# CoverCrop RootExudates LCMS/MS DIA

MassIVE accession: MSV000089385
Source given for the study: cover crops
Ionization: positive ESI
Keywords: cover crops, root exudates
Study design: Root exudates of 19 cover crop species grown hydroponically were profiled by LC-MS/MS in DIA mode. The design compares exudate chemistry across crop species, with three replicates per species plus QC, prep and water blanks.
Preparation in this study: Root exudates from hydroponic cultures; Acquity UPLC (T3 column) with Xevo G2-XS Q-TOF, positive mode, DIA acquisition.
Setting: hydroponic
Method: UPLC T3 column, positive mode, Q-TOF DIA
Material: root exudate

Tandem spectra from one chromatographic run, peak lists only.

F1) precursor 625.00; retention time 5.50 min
100.112:160 114.092:999 196.169:164 209.165:126 210.149:400 226.158:239 227.174:159 228.163:347 230.190:158 238.160:159 242.191:146 245.096:263 341.245:181 451.278:623 452.281:157 464.309:130 516.282:421 516.784:204 564.362:376 577.394:356 604.895:156 605.398:137

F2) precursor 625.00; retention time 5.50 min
100.112:159 114.092:999 196.170:150 209.166:120 210.148:334 226.159:227 227.174:152 228.162:334 230.191:174 238.160:136 240.174:128 242.190:131 245.096:143 341.245:168 375.236:119 451.277:321 464.310:218 516.282:677 516.784:301 564.363:165 577.393:337 578.398:140

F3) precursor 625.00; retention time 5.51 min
100.113:159 114.092:975 133.087:157 196.170:143 209.165:119 210.148:312 226.158:223 227.174:162 228.163:324 230.191:173 238.159:136 240.175:143 242.191:148 268.213:112 341.245:185 451.279:124 464.309:288 516.282:999 516.784:491 517.287:176 577.392:355 578.401:134

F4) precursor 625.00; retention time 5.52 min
100.113:129 114.092:784 133.085:98 196.169:111 209.165:97 210.148:236 226.158:169 227.174:124 228.164:266 230.191:120 238.159:112 240.175:127 242.192:105 341.244:135 464.309:235 516.282:999 516.784:454 517.286:153 524.270:98 564.365:137 577.394:262 578.397:90

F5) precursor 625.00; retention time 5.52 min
100.112:180 114.092:999 133.086:146 196.170:162 209.165:122 210.150:322 226.159:157 227.175:150 228.162:328 230.191:169 238.160:131 240.174:157 242.191:140 341.245:192 431.224:130 464.309:244 516.283:983 516.784:458 517.286:155 564.362:279 577.393:339 578.397:135

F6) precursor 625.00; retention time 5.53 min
100.112:189 114.092:999 133.089:159 196.170:181 210.149:321 226.160:147 227.176:146 228.162:317 230.190:129 240.176:164 242.190:128 291.205:155 341.245:181 431.226:215 464.309:209 516.283:560 516.784:242 562.346:120 564.364:434 565.366:130 577.394:385 578.398:138

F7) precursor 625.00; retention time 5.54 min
100.112:166 114.092:999 196.170:175 209.165:146 210.148:361 213.196:118 227.174:126 228.162:316 230.190:154 240.175:115 242.190:131 268.214:118 291.204:138 341.245:211 431.226:279 464.309:198 516.283:249 562.347:152 564.362:656 565.365:194 577.394:388 578.399:151

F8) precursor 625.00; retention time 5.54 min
100.112:175 114.092:963 196.170:159 209.165:132 210.149:343 213.196:113 226.157:117 227.176:140 228.163:336 230.190:152 242.191:133 268.214:124 323.236:121 341.245:220 431.225:288 464.310:286 542.381:179 562.347:148 564.362:999 565.365:309 577.394:326 578.399:137

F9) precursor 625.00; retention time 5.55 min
100.112:135 114.092:724 196.169:129 209.164:98 210.149:311 213.197:92 226.158:92 227.174:115 228.162:282 230.191:117 242.191:120 268.214:100 326.280:87 341.245:166 431.225:192 464.309:295 542.380:161 562.346:115 564.362:999 565.364:294 577.394:264 578.400:111

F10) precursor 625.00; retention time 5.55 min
100.113:143 114.092:699 196.170:136 209.165:105 210.149:299 213.197:91 226.160:99 227.174:108 228.163:286 230.192:114 242.190:113 326.280:87 341.244:165 431.225:122 464.310:292 465.315:90 542.380:153 562.347:88 564.362:999 565.365:307 577.393:243 578.400:94

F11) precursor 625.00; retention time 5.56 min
100.113:134 114.092:732 196.169:147 209.165:101 210.149:297 213.196:91 226.159:124 227.174:126 228.163:331 230.190:101 242.191:128 252.175:87 268.213:88 323.236:88 341.245:189 431.227:91 464.309:238 542.380:150 564.362:999 565.365:299 577.393:171 591.409:107

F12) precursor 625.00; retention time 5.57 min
100.112:135 114.092:773 196.170:156 209.165:110 210.149:319 213.196:89 226.159:124 227.175:116 228.164:336 230.191:108 242.191:130 252.175:102 268.213:94 326.282:89 341.245:223 431.226:89 464.311:177 542.381:143 564.362:999 565.365:289 577.395:142 591.410:93

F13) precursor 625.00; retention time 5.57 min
100.113:192 114.092:983 196.170:199 209.166:145 210.149:375 226.160:125 227.176:138 228.164:394 230.191:126 242.191:146 252.175:138 341.245:280 431.228:164 464.309:145 531.389:122 538.297:167 542.382:149 564.362:999 565.366:296 577.395:119 591.410:125

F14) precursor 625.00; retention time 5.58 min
100.112:193 114.092:999 196.170:192 209.165:146 210.149:350 227.175:135 228.165:435 240.176:169 341.245:259 398.221:127 431.226:167 507.688:131 531.388:175 538.295:285 538.797:128 564.362:640 565.365:195

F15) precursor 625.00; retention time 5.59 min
100.112:178 114.092:999 196.170:168 210.149:376 227.176:149 228.167:483 240.176:253 242.190:145 341.245:246 396.275:190 398.220:143 431.227:179 507.687:179 531.389:187 538.296:479 538.799:237 564.364:492

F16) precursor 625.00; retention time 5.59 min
100.112:173 114.092:999 146.061:145 196.171:181 210.149:357 227.176:143 228.167:456 240.176:370 341.246:232 396.273:260 507.688:207 538.296:715 538.799:369 564.363:510 565.369:150

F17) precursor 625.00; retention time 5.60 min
100.113:178 114.092:999 146.061:167 196.170:165 210.149:341 228.167:493 240.175:497 341.246:249 396.272:314 505.373:195 507.686:168 538.295:924 538.797:435 564.362:657 565.364:206

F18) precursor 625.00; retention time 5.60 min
100.113:194 114.092:983 146.061:145 196.170:172 210.148:366 227.174:163 228.166:460 238.160:208 240.175:623 341.246:301 396.273:316 505.372:324 538.296:864 538.797:413 539.299:160 564.363:999 565.366:288

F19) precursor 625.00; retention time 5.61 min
100.112:153 114.092:936 196.170:171 210.148:325 227.176:151 228.163:326 238.159:260 240.175:651 241.177:146 242.190:121 341.245:292 396.272:248 505.372:404 506.372:123 538.296:467 538.797:231 564.363:999 565.366:301

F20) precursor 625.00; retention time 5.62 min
100.112:209 114.092:999 146.061:139 196.170:190 209.165:148 210.149:351 213.197:139 226.158:130 227.175:154 228.163:401 238.160:334 240.175:693 341.245:297 396.273:210 505.372:430 538.297:269 564.362:914 565.366:261 577.395:136

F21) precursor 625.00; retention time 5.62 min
100.112:184 114.092:999 146.061:162 196.170:202 209.166:139 210.148:334 213.196:126 226.157:122 227.175:143 228.163:365 238.160:337 240.175:563 242.190:147 265.108:130 268.214:141 341.244:265 396.272:126 423.362:145 479.153:153 505.371:300 564.362:623 565.365:193

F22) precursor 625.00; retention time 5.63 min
100.113:177 114.092:999 146.061:202 196.170:205 209.164:125 210.149:325 213.197:133 227.174:135 228.162:327 238.159:227 240.175:460 242.191:125 244.206:120 265.108:141 323.236:130 341.245:268 479.153:169 505.369:150 564.363:546 565.367:167 591.408:128 611.358:125

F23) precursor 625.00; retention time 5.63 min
100.113:163 114.092:999 146.060:156 196.170:181 209.165:126 210.148:360 227.176:133 228.160:277 238.159:142 240.175:357 242.191:134 244.206:133 265.109:118 268.214:117 341.245:218 397.303:132 398.219:118 479.153:137 564.362:682 565.367:225 591.406:129 611.354:125

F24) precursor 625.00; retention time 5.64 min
100.113:186 114.092:952 146.061:136 196.170:210 209.165:128 210.148:324 213.196:132 226.158:122 227.175:117 228.161:302 240.175:299 242.191:116 244.206:128 268.214:109 322.248:117 326.280:116 341.244:226 397.305:165 479.153:125 542.380:132 564.362:999 565.366:290

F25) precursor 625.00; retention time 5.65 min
100.113:134 114.092:724 196.170:146 209.166:97 210.148:281 213.197:84 226.157:79 227.174:103 228.162:230 240.175:241 242.190:90 244.206:84 265.109:80 268.215:88 323.235:88 341.245:187 397.304:122 479.154:78 519.262:118 542.379:117 564.363:999 565.365:293

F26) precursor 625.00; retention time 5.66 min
100.113:116 114.092:636 196.170:124 209.165:72 210.148:243 213.195:76 222.127:80 227.175:90 228.162:199 240.175:238 242.190:76 244.205:73 322.248:72 323.235:78 341.245:155 397.304:91 479.153:89 519.261:211 542.380:146 560.309:140 564.362:999 565.365:300

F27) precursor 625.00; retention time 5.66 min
100.113:124 114.092:648 120.081:90 196.170:129 208.113:116 209.166:87 210.148:242 221.092:95 222.128:191 227.176:93 228.163:234 240.175:260 245.096:87 341.246:149 479.152:112 519.261:352 520.264:109 542.380:157 560.310:270 560.812:120 564.362:999 565.366:312

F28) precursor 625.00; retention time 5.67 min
100.112:174 114.092:876 120.081:135 196.170:172 208.113:219 210.148:337 221.093:128 222.128:334 228.163:299 240.174:342 245.096:147 341.244:182 475.251:167 479.152:148 519.260:523 520.263:163 542.380:159 560.309:562 560.810:294 564.362:999 565.365:279 577.395:126

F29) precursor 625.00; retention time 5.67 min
100.112:166 114.092:999 196.170:184 208.113:292 210.149:366 222.129:435 228.163:328 240.175:351 252.175:154 265.109:158 341.246:216 420.234:159 475.252:301 479.154:216 519.261:622 520.264:200 560.309:878 560.811:446 561.311:159 564.363:677 565.366:204 577.395:204

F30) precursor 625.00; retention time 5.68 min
100.113:181 114.091:999 196.170:182 208.112:234 210.147:387 222.128:363 227.176:136 228.162:325 240.175:286 252.174:182 265.107:156 341.244:215 420.232:174 475.251:372 479.153:194 519.260:434 560.308:768 560.810:394 564.362:314 577.395:226 617.278:172 618.451:196

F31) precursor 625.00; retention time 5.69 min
100.113:166 114.092:999 196.170:157 208.113:149 209.165:126 210.149:288 222.129:206 227.175:131 228.165:381 240.175:223 242.191:127 252.175:225 341.245:218 420.232:166 475.252:301 479.155:162 519.261:233 560.309:422 560.810:213 577.395:240 617.279:202 618.455:231

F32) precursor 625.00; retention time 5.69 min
100.112:168 114.092:999 146.060:116 196.169:170 209.165:128 210.148:338 227.176:134 228.165:434 240.175:262 242.191:116 252.175:208 268.214:117 341.245:228 475.250:219 479.153:146 560.308:197 577.393:268 617.277:173 618.454:283

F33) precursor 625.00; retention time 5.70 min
100.112:179 114.092:999 146.060:154 196.170:183 209.165:137 210.148:331 213.196:120 227.175:120 228.164:344 240.176:379 244.207:131 252.175:194 341.244:245 469.111:130 475.252:174 479.154:131 570.258:168 577.394:293 618.455:272

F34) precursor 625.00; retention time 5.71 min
100.112:176 114.092:999 146.060:203 196.170:183 209.165:141 210.148:329 227.175:141 228.164:383 240.175:592 244.206:137 252.176:198 341.245:241 469.111:160 475.253:138 479.153:132 570.255:178 577.393:354 618.454:202

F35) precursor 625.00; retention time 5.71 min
91.054:97 100.112:194 114.092:999 146.060:137 196.170:138 209.165:100 210.150:285 227.176:101 228.163:252 240.176:646 241.179:110 242.191:97 244.206:116 252.175:131 268.214:121 341.247:180 469.114:91 475.254:89 577.396:323 578.399:119 618.451:91

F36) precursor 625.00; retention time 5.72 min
100.113:174 114.092:999 146.061:141 196.170:194 209.165:123 210.147:361 227.175:128 228.162:291 240.175:898 241.178:181 242.189:138 244.206:153 252.176:182 268.214:124 341.245:233 454.334:124 475.252:122 577.394:533 578.397:195

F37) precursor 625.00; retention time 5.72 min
100.112:168 114.091:999 196.170:228 209.164:127 210.148:332 227.175:140 228.162:306 240.175:814 241.178:157 242.190:128 244.206:154 252.175:198 268.213:133 276.102:142 341.244:219 420.233:160 454.331:132 575.894:122 577.393:617 578.397:205

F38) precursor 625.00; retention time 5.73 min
100.112:171 114.092:999 196.171:199 209.166:131 210.148:318 213.197:139 227.175:140 228.161:277 240.175:644 242.190:123 244.206:139 252.175:242 268.214:129 276.102:175 341.245:229 420.232:174 475.251:130 553.911:120 575.893:122 577.394:567 578.397:209 582.323:172

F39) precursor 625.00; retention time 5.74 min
100.113:180 114.091:999 149.024:123 196.170:219 209.166:136 210.147:347 227.175:133 228.162:304 240.175:494 244.207:151 252.175:335 256.205:129 268.213:132 276.103:199 341.245:230 420.233:187 475.251:136 575.895:160 577.393:561 578.396:198 582.321:294 582.823:161

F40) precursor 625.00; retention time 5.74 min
100.113:183 114.092:999 149.024:174 196.170:203 210.148:311 227.176:137 228.162:302 240.175:425 244.206:134 252.175:351 256.206:156 276.103:145 301.071:125 341.244:198 420.232:130 475.252:127 553.912:136 575.893:168 577.393:439 578.395:155 582.322:492 582.823:259

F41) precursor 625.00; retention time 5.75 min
100.112:175 114.092:999 149.024:192 196.170:187 210.147:352 227.175:131 228.161:265 240.175:470 244.205:133 252.174:317 256.206:173 301.071:174 341.244:208 553.910:155 575.894:176 576.393:136 577.394:364 578.394:127 582.322:705 582.823:362 583.326:151 618.456:158

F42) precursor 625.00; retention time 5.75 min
100.112:174 114.092:999 149.024:225 196.169:181 210.147:321 228.161:267 240.175:505 244.206:158 252.175:321 256.205:166 286.048:144 301.071:183 315.177:144 341.244:190 553.909:141 575.892:177 576.392:139 577.394:292 582.322:597 582.823:308 583.324:124 618.455:246

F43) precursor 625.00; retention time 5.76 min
100.112:183 114.092:999 149.023:220 166.051:158 196.170:186 209.166:143 210.146:333 228.163:283 240.175:579 244.205:144 252.175:335 256.206:155 301.071:162 315.178:183 341.245:184 553.911:178 575.893:208 576.394:163 577.394:189 582.322:377 582.824:189 618.455:302

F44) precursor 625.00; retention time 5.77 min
100.112:191 114.091:999 138.091:140 149.023:198 196.169:198 209.165:140 210.146:365 227.175:143 228.163:326 240.175:536 244.205:163 252.175:345 256.204:146 315.178:211 341.246:212 442.246:192 553.910:185 554.410:134 575.892:215 576.394:157 582.322:187 618.454:255

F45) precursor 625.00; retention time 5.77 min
100.112:188 114.092:999 149.024:177 196.171:198 206.118:199 209.165:130 210.146:360 213.197:127 227.175:142 228.162:299 240.175:548 244.206:170 252.175:363 256.206:141 315.178:240 341.245:220 442.245:178 553.911:198 554.411:142 575.894:240 576.394:165 618.455:177

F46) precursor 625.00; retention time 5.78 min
100.112:163 114.092:999 196.170:173 206.118:225 209.165:116 210.149:284 227.175:116 228.161:262 229.048:141 240.175:495 244.205:178 252.174:346 256.206:130 268.215:136 315.178:263 331.082:160 341.245:217 442.245:136 553.910:181 554.413:128 575.891:221 576.393:156

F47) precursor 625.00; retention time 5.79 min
100.112:152 114.092:999 196.170:182 206.118:205 209.165:137 210.148:304 227.176:136 228.162:274 229.048:162 240.175:429 244.206:192 252.174:313 256.206:125 268.214:121 315.051:129 315.178:262 331.082:231 341.244:200 553.911:181 554.412:132 575.892:242 576.393:158

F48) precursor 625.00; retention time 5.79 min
100.076:125 100.112:170 114.092:999 196.170:178 206.117:156 209.164:120 210.147:310 227.175:130 228.162:315 229.048:133 240.174:354 244.206:210 252.174:268 256.206:121 315.178:261 331.081:281 341.245:197 519.277:167 553.910:173 554.412:127 575.893:225 576.393:184

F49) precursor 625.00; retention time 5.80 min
100.076:115 100.112:180 114.092:999 196.170:175 209.164:118 210.148:338 227.176:137 228.162:317 240.174:317 244.205:260 252.175:240 256.205:149 268.213:125 315.177:260 331.081:239 341.245:228 439.361:123 519.278:267 553.911:153 554.409:118 575.892:250 576.394:179

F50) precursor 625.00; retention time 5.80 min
100.112:174 114.092:999 196.170:200 209.165:143 210.148:322 222.127:152 228.162:306 240.174:335 244.205:301 252.175:242 256.206:137 268.213:128 303.207:156 315.178:207 331.082:170 341.244:201 519.278:323 553.911:176 575.892:229 576.394:168 604.334:166 610.452:137

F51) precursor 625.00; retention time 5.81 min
100.112:173 114.092:999 196.170:180 210.147:340 221.129:170 222.129:301 228.161:262 240.175:373 244.206:311 252.174:205 303.207:249 315.177:157 341.244:189 442.245:140 455.228:142 519.278:182 553.908:148 575.891:209 576.394:152 604.333:263 604.839:167 610.451:139

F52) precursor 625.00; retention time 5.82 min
100.112:175 114.092:999 196.170:185 210.148:301 221.129:193 222.129:534 223.135:153 228.162:259 240.175:401 244.206:278 252.175:211 256.206:149 303.207:290 341.244:186 442.246:210 455.228:161 553.911:151 575.893:224 576.394:167 604.334:449 604.836:256 610.451:171

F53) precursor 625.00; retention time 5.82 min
100.113:181 114.092:999 196.170:192 210.149:316 221.128:169 222.128:606 223.135:174 228.162:285 240.175:386 244.206:290 252.176:241 256.206:147 303.208:238 341.245:194 442.246:228 553.910:148 556.240:196 575.893:205 576.393:146 604.334:478 604.838:285 610.452:195

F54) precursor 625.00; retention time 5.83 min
100.112:181 114.092:999 196.170:191 210.148:320 213.196:143 221.129:155 222.128:542 223.135:162 228.161:266 240.175:390 244.206:347 252.174:244 303.207:164 341.244:200 442.246:221 513.136:198 556.239:289 575.891:197 604.335:352 604.835:198 610.449:234 610.953:149

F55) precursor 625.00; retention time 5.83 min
100.112:165 114.091:999 196.169:198 210.148:296 213.197:131 222.129:388 223.135:136 228.162:276 240.175:411 244.206:379 252.175:247 256.205:164 341.244:178 442.245:160 513.136:189 553.910:121 556.240:270 575.892:194 576.394:142 604.332:187 610.449:200 610.952:143

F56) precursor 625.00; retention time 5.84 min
100.112:162 114.092:999 196.170:192 209.166:143 210.147:304 222.129:223 228.162:265 240.175:436 244.206:390 246.243:177 252.175:256 256.206:170 341.245:178 398.193:129 513.137:122 519.279:152 553.909:122 556.241:182 575.892:189 576.394:133 610.451:212 610.954:138

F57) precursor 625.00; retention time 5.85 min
100.113:161 114.092:999 196.170:193 209.166:138 210.148:297 222.128:118 227.175:120 228.162:277 229.048:128 240.175:484 244.206:331 246.243:191 252.175:251 256.206:181 341.245:190 398.192:317 519.279:166 553.911:136 575.894:197 576.394:127 610.451:222 610.953:159

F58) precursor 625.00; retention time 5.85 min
100.112:180 114.092:999 131.050:167 196.170:191 210.148:332 216.139:129 227.175:141 228.162:270 240.175:480 244.134:129 244.207:305 246.244:148 252.176:319 256.206:176 265.155:127 341.245:198 398.193:588 464.259:127 519.279:180 575.895:168 610.452:237 610.954:160

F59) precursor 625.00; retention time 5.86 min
100.112:169 114.092:999 131.049:171 196.170:194 210.149:308 216.139:147 228.162:299 234.129:155 240.175:436 244.134:134 244.206:242 252.175:335 256.206:165 265.155:143 341.246:196 398.193:702 399.196:143 464.259:135 519.279:150 575.893:152 610.452:249 610.955:166

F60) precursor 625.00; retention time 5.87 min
100.112:172 114.092:999 131.050:153 196.170:196 209.165:126 210.149:285 216.139:124 227.175:117 228.162:307 234.129:179 240.175:371 244.206:223 252.175:370 256.206:175 265.155:121 341.245:194 398.192:523 519.277:132 575.892:142 610.450:231 610.954:171 621.444:134
